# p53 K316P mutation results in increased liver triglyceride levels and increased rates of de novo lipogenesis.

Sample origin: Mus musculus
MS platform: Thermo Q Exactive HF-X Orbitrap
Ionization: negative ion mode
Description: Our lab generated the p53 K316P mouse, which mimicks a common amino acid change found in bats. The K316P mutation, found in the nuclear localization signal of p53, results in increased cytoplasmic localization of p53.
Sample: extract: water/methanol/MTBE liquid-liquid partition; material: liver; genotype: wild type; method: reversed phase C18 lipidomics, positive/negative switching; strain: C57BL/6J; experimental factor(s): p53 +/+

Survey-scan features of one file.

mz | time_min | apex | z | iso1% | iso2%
432.992 | 15.16 | 1.3e5 | - | - | -
468.992 | 15.16 | 1.3e5 | - | - | -
662.692 | 15.16 | 1.3e5 | - | - | -
473.283 | 15.16 | 7.4e4 | - | - | -
1454.007 | 15.19 | 1.3e5 | - | - | -
886.555 | 15.19 | 1.1e5 | - | - | -
501.036 | 15.19 | 1.1e5 | - | - | -
498.042 | 15.19 | 9.5e4 | - | - | -
960.899 | 15.21 | 8.2e5 | 1 | 61 | -
863.526 | 15.21 | 4.7e5 | - | - | -
1478.008 | 15.21 | 2.1e5 | - | - | -
1779.205 | 15.21 | 1.7e5 | - | - | -
499.020 | 15.21 | 1.2e5 | - | - | -
1427.993 | 15.21 | 1.1e5 | - | - | -
283.265 | 15.21 | 1.0e5 | - | - | -
282.982 | 15.21 | 1.0e5 | - | - | -
496.101 | 15.21 | 8.4e4 | - | - | -
832.513 | 15.21 | 8.1e4 | - | - | -
826.562 | 15.23 | 3.8e5 | - | - | -
862.633 | 15.23 | 2.8e5 | - | - | -
356.998 | 15.23 | 1.3e5 | - | - | -
297.244 | 15.23 | 1.3e5 | - | - | -
465.017 | 15.23 | 1.2e5 | - | - | -
480.992 | 15.23 | 1.1e5 | - | - | -
393.017 | 15.23 | 8.7e4 | - | - | -
337.010 | 15.23 | 7.7e4 | - | - | -
1818.191 | 15.26 | 1.4e5 | - | - | -
1228.830 | 15.26 | 1.2e5 | - | - | -
338.988 | 15.26 | 1.1e5 | - | - | -
427.020 | 15.26 | 1.1e5 | - | - | -
759.798 | 15.26 | 1.1e5 | - | - | -
288.992 | 15.26 | 9.3e4 | - | - | -
280.940 | 15.28 | 2.5e5 | - | - | -
601.031 | 15.28 | 1.1e5 | - | - | -
295.000 | 15.28 | 9.2e4 | - | - | -
387.026 | 15.28 | 8.9e4 | - | - | -
339.008 | 15.28 | 8.9e4 | - | - | -
372.990 | 15.28 | 8.7e4 | - | - | -
506.988 | 15.28 | 6.7e4 | - | - | -
845.074 | 15.30 | 1.8e5 | - | - | -
